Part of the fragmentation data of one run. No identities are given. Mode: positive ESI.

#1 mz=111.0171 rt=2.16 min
{"peakList": [[88.0232,100],[97.0261,58],[99.0051,39],[100.0169,56],[101.0146,68],[106.0117,45]]}

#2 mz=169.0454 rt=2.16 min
{"peakList": [[105.9830,35],[119.0432,33],[125.0560,29],[128.0453,32],[141.0557,30],[148.0247,28],[149.0824,29],[151.0724,29],[154.0612,29],[169.0490,100]]}

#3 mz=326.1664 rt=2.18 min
{"peakList": [[133.0925,20],[195.0911,14],[229.1133,14],[262.1482,14],[280.1647,65],[282.1822,27],[283.1765,22],[285.0262,16],[298.1024,16],[326.1701,100]]}

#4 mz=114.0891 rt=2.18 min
{"peakList": [[80.0684,8],[97.0242,8],[100.0369,9],[102.0173,8],[105.0366,12],[111.0121,11],[114.0905,100]]}

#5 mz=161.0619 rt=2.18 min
{"peakList": [[125.0565,18],[126.0444,14],[138.0473,12],[139.0321,27],[139.0497,22],[143.0704,39],[143.9609,20],[148.0563,12],[159.0817,13],[161.0633,100]]}

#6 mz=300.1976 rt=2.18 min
{"peakList": [[89.0579,33],[133.0825,16],[170.0571,16],[176.9825,20],[193.0427,16],[240.1360,16],[268.0711,41],[283.1736,100],[284.1741,22],[300.1964,23]]}

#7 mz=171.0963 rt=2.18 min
{"peakList": [[91.0534,20],[103.1300,20],[115.0855,21],[125.0921,19],[147.0434,26],[159.0240,19],[159.0416,24],[159.0665,19],[161.0457,20],[171.0985,100]]}

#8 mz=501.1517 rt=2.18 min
{"peakList": [[241.1456,15],[267.1154,13],[285.1640,22],[299.1427,20],[300.1573,13],[312.9171,14],[313.1565,19],[367.1035,16],[493.1238,16],[501.1556,100]]}

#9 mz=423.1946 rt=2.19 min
{"peakList": [[123.0431,42],[139.0377,62],[189.0047,20],[195.0884,25],[223.0915,100],[225.1071,34],[240.1021,20],[291.0848,80],[292.0882,51],[369.0279,22]]}

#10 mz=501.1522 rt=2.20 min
{"peakList": [[118.1373,16],[186.9716,19],[213.0878,16],[221.9995,16],[259.0599,16],[286.1091,17],[299.1581,16],[324.1087,16],[331.0717,17],[501.1562,100]]}

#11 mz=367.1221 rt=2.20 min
{"peakList": [[151.0769,13],[171.0997,17],[233.0699,21],[277.0933,19],[278.1025,12],[321.1199,100],[322.1175,14],[339.1891,15],[365.1377,22],[365.2030,13]]}

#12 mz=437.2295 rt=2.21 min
{"peakList": [[155.0485,10],[194.0671,9],[244.1371,9],[248.0846,10],[257.0886,11],[293.1337,10],[299.1754,11],[308.1402,10],[321.1187,14],[437.2339,100]]}

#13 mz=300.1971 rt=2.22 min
{"peakList": [[133.0859,11],[157.0349,10],[171.1115,10],[188.9990,10],[198.9886,10],[221.0870,11],[238.0892,10],[268.0648,30],[283.1724,100],[284.1732,14]]}

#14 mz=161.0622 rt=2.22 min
{"peakList": [[107.0388,23],[115.0427,19],[124.0236,23],[125.0586,52],[139.0343,75],[141.9809,22],[143.0729,20],[148.0538,21],[150.0462,21],[161.0629,100]]}

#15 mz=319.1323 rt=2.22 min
{"peakList": [[135.0410,8],[159.1128,14],[187.1062,13],[192.0664,8],[201.1108,10],[227.0901,10],[246.1095,8],[253.1404,9],[261.1312,18],[319.1352,100]]}

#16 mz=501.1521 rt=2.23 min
{"peakList": [[183.0656,13],[195.0812,13],[229.1522,12],[245.0989,17],[283.1490,16],[301.1821,13],[347.1673,12],[357.1278,12],[359.0787,15],[501.1563,100]]}

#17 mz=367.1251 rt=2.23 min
{"peakList": [[121.0406,42],[139.0494,55],[184.0656,59],[195.0887,97],[211.9823,51],[227.0601,42],[233.0720,49],[262.9711,45],[351.1093,45],[365.1510,100]]}

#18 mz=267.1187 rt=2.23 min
{"peakList": [[167.0700,30],[178.0244,24],[180.9976,25],[209.0973,25],[213.1110,28],[222.1566,28],[225.0971,25],[238.0739,25],[247.0940,24],[267.1217,100]]}

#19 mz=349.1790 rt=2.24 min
{"peakList": [[153.0540,6],[154.0583,7],[185.0794,19],[186.0815,5],[279.0201,3],[292.1123,3],[317.1276,3],[333.1391,4],[333.1899,3],[349.1835,100]]}

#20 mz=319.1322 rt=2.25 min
{"peakList": [[110.0663,17],[187.1046,30],[195.0860,20],[201.1076,29],[261.1282,22],[262.1295,16],[299.1134,15],[302.0948,16],[317.2033,28],[319.1349,100]]}

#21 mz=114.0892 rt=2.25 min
{"peakList": [[97.0634,22],[114.0912,100]]}

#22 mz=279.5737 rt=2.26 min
{"peakList": [[99.0420,44],[161.0280,46],[185.0809,47],[199.0252,54],[202.0501,50],[225.1522,46],[259.0605,58],[268.0741,100],[269.0673,49],[277.0721,49]]}

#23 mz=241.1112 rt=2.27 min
{"peakList": [[123.1121,23],[129.0676,22],[158.9863,28],[178.0350,23],[181.0834,100],[182.0903,23],[195.0831,24],[209.1233,22],[223.1306,23],[241.1132,44]]}

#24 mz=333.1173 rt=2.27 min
{"peakList": [[123.1187,26],[137.0587,80],[167.0714,52],[227.1022,28],[229.1613,25],[246.1189,32],[263.0648,29],[275.1073,32],[308.1821,29],[333.1154,100]]}

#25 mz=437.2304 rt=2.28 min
{"peakList": [[195.0860,15],[225.1001,6],[239.0832,7],[251.1189,9],[307.1592,7],[352.6886,7],[355.1147,8],[378.2379,11],[393.1046,9],[437.2355,100]]}

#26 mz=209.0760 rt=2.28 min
{"peakList": [[106.0343,78],[123.0414,90],[135.0804,71],[142.0639,91],[154.0489,71],[161.9689,82],[167.0872,100],[170.0147,77],[195.0498,74],[197.0730,87]]}

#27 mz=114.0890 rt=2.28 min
{"peakList": [[83.0393,13],[97.0555,9],[100.9446,11],[103.0127,8],[111.9851,13],[114.0903,100]]}

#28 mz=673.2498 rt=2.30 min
{"peakList": [[138.0641,6],[185.0810,17],[195.0874,100],[196.0906,18],[215.0766,4],[245.0428,3],[281.0981,5],[329.1730,3],[473.2236,3],[496.7053,4]]}

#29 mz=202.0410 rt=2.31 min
{"peakList": [[95.0833,3],[107.9447,2],[140.1062,2],[158.0700,3],[158.1177,3],[171.1038,2],[174.0136,2],[175.0307,10],[194.0255,2],[202.0428,100]]}

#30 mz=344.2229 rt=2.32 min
{"peakList": [[132.1075,13],[133.0851,35],[177.1109,21],[181.0470,17],[185.0806,100],[273.0945,13],[275.7155,13],[279.0301,14],[317.0909,13],[327.2003,69]]}

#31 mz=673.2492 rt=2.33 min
{"peakList": [[138.0692,12],[167.0589,11],[185.0780,21],[195.0876,100],[196.0925,11],[224.0741,11],[227.0962,11],[293.0703,11],[398.1440,16],[578.7106,10]]}

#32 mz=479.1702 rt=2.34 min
{"peakList": [[133.0486,49],[167.0691,47],[185.0798,91],[194.0556,59],[195.0709,38],[209.0790,100],[227.0914,71],[281.1040,87],[281.1392,39],[311.1127,48]]}

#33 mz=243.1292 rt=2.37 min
{"peakList": [[86.0965,45],[95.0834,32],[132.0990,100],[149.0964,47],[184.1630,34],[197.1284,92],[201.0351,35],[224.0623,33],[225.1227,62],[241.0776,35]]}

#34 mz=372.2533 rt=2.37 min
{"peakList": [[89.0552,29],[133.0858,60],[134.0868,40],[177.1100,100],[217.0897,29],[261.0803,30],[327.1941,40],[330.0587,29],[370.2044,30],[372.2565,72]]}

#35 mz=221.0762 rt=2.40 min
{"peakList": [[99.0439,25],[152.0618,21],[157.0523,21],[159.1092,22],[161.0936,21],[162.1031,20],[175.0758,21],[201.0942,31],[211.0965,24],[221.0770,100]]}

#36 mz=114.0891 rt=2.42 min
{"peakList": [[95.0852,9],[114.0899,100]]}

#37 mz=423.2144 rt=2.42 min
{"peakList": [[129.0991,26],[227.1182,24],[243.0839,25],[244.0716,24],[262.0938,24],[347.1820,25],[348.0948,26],[350.1439,25],[361.1614,35],[423.2184,100]]}

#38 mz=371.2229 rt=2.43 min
{"peakList": [[86.0948,50],[89.0588,80],[133.0854,100],[227.1683,44],[239.0979,40],[249.1603,40],[251.1308,35],[265.1707,35],[283.1768,45],[291.1644,40]]}

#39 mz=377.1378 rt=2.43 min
{"peakList": [[128.8507,12],[190.0789,14],[277.0922,13],[289.0322,13],[319.1291,38],[320.1392,17],[321.1598,12],[337.0669,12],[369.8353,13],[377.1427,100]]}

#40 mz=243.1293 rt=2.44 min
{"peakList": [[123.0451,31],[132.1010,64],[149.0974,31],[157.0800,31],[170.0824,34],[174.0558,30],[189.1312,31],[197.1263,100],[207.0994,31],[212.0666,36]]}

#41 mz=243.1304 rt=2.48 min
{"peakList": [[86.1050,36],[132.1009,94],[139.0908,45],[181.1264,38],[197.1304,71],[202.1882,66],[207.1414,100],[208.1415,57],[210.1003,36],[221.0547,35]]}

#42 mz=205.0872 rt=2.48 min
{"peakList": [[115.0835,5],[118.0401,5],[165.1072,5],[170.0720,5],[172.0581,5],[179.0032,5],[183.0770,14],[187.0317,5],[187.0929,7],[205.0903,100]]}

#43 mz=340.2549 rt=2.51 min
{"peakList": [[179.0511,8],[181.0467,13],[209.1637,22],[227.1739,17],[228.1731,12],[245.0767,8],[246.1378,8],[322.2458,32],[323.2473,13],[340.2590,100]]}

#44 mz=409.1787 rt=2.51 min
{"peakList": [[86.0958,9],[197.2241,9],[209.0774,20],[250.0711,14],[285.0767,9],[349.1794,9],[350.2040,10],[390.1471,9],[407.1910,100],[407.2656,9]]}

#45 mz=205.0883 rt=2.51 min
{"peakList": [[95.0851,26],[106.9936,27],[124.0436,24],[160.0572,25],[161.0636,25],[183.0762,53],[187.0971,29],[189.0649,27],[195.0778,26],[205.0863,100]]}

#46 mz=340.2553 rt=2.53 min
{"peakList": [[96.0782,29],[114.0884,27],[165.0789,19],[181.0561,22],[209.1613,39],[228.1591,18],[232.0537,23],[320.1473,19],[322.2471,32],[340.2592,100]]}

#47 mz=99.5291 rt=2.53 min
{"peakList": [[80.9864,28],[97.0281,100]]}

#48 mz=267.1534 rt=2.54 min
{"peakList": [[110.0663,16],[136.9023,19],[159.0800,16],[168.0533,16],[235.0435,16],[236.0882,16],[250.1561,16],[251.1575,28],[256.0620,18],[267.1553,100]]}

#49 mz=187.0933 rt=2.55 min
{"peakList": [[95.0845,34],[99.0798,19],[111.0792,19],[123.0794,90],[124.0889,23],[141.0921,29],[151.0729,34],[163.9659,29],[169.0852,100],[170.0805,20]]}

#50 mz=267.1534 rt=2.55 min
{"peakList": [[97.0790,15],[112.0862,17],[115.0513,15],[136.0862,18],[157.0848,14],[240.8303,18],[249.1105,23],[257.0662,15],[259.1477,14],[267.1569,100]]}

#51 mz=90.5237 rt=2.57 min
{"peakList": [[79.0142,57],[79.1327,8],[80.0347,43],[88.0191,92],[88.5235,44],[88.6670,11],[90.5264,100]]}

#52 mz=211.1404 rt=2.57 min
{"peakList": [[86.0976,53],[122.0745,54],[153.0652,75],[155.1590,81],[164.0902,74],[168.0460,52],[170.0566,52],[179.0647,100],[182.0707,53],[201.0778,56]]}

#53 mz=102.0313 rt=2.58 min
{"peakList": [[79.0160,63],[84.9576,12],[88.0213,100],[88.0589,9],[89.9724,5],[90.0857,10],[91.0251,8],[97.0268,37],[99.9515,7],[100.0331,22]]}

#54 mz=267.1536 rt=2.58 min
{"peakList": [[127.1486,10],[147.1136,15],[165.0563,10],[173.0952,10],[176.1101,9],[197.0902,10],[237.0959,10],[251.1248,10],[257.1051,10],[267.1555,100]]}

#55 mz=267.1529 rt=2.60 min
{"peakList": [[91.0536,11],[143.8156,11],[148.0542,10],[163.1060,10],[169.0899,12],[223.1282,10],[231.0639,12],[231.1759,10],[249.1469,14],[267.1562,100]]}

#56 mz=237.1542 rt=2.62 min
{"peakList": [[100.0727,11],[143.0597,11],[154.0490,12],[173.0332,12],[176.0755,14],[177.0937,11],[195.9487,12],[203.1457,11],[214.1147,12],[237.1556,100]]}

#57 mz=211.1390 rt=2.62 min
{"peakList": [[86.0957,76],[133.0985,72],[143.9967,77],[155.0882,91],[165.0522,76],[169.9914,73],[180.0404,72],[183.1481,92],[193.1208,100],[194.1892,77]]}

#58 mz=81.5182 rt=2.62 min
{"peakList": [[79.0173,100]]}

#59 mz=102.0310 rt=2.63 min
{"peakList": [[74.9732,4],[79.0154,55],[79.0919,4],[80.0150,7],[84.9593,5],[88.0214,100],[89.0251,7],[91.0241,8],[97.0266,26],[100.0323,15]]}

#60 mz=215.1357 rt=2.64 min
{"peakList": [[109.0982,14],[114.0917,94],[131.1162,21],[137.0948,24],[154.1219,76],[155.1241,19],[172.1332,100],[173.1355,17],[197.1279,27],[215.1378,73]]}

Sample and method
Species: Homo sapiens
Mass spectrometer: maXis
Material: hand skin swab
Method: maXis Impact, ESI positive
Time: 4 months after first collection (Time2)
Extract: ethanol-water (1:1)
Data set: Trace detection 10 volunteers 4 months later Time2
